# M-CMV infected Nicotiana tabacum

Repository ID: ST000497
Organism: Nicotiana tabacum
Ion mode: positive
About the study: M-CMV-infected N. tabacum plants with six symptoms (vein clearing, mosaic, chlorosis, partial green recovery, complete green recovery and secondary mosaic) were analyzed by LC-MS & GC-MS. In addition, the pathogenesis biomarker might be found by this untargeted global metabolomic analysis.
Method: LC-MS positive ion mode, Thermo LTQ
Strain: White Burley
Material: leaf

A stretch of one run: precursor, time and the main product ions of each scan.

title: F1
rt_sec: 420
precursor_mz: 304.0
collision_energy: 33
peak_list:
  110.9: 2
  199.1: 18
  285.2: 2
  285.8: 1
  286.8: 100

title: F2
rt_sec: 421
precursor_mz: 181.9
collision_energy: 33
peak_list:
  133.0: 46
  134.1: 100
  135.0: 39
  136.0: 5
  148.9: 3
  160.9: 2
  162.0: 3
  163.0: 4
  163.9: 15
  165.1: 3

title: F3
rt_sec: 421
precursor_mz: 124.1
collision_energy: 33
peak_list:
  57.0: 2
  67.8: 8
  95.0: 2
  106.1: 4
  107.0: 100
  123.9: 57

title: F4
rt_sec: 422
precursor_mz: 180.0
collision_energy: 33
peak_list:
  131.9: 10
  133.0: 66
  134.0: 56
  134.9: 23
  147.0: 10
  151.0: 12
  152.1: 5
  161.0: 17
  162.0: 23
  163.0: 100

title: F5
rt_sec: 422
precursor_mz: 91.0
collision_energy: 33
peak_list:
  72.9: 5
  91.0: 100

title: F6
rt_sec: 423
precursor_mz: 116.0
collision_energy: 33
peak_list:
  55.9: 2
  70.0: 1
  73.9: 1
  83.8: 100
  86.9: 2
  87.9: 3
  97.0: 7
  98.0: 3
  99.0: 2
  115.9: 76

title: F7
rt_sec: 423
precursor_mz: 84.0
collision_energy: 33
peak_list:
  83.9: 100

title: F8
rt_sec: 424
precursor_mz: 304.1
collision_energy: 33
peak_list:
  111.0: 1
  199.0: 19
  285.2: 2
  286.7: 100

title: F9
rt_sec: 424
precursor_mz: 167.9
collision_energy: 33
peak_list:
  83.9: 30
  84.9: 8
  121.0: 45
  121.9: 17
  123.1: 8
  139.0: 20
  139.9: 23
  148.9: 45
  149.9: 100
  151.1: 83

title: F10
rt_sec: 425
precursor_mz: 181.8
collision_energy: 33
peak_list:
  133.1: 47
  134.1: 100
  135.0: 31
  136.0: 5
  148.9: 2
  160.9: 2
  161.9: 3
  163.2: 8
  164.0: 13
  165.0: 2

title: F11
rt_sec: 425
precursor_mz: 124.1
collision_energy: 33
peak_list:
  56.9: 1
  67.9: 8
  95.0: 1
  106.0: 5
  106.9: 100
  123.9: 55

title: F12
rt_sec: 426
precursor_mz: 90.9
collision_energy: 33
peak_list:
  89.9: 100
  90.8: 16
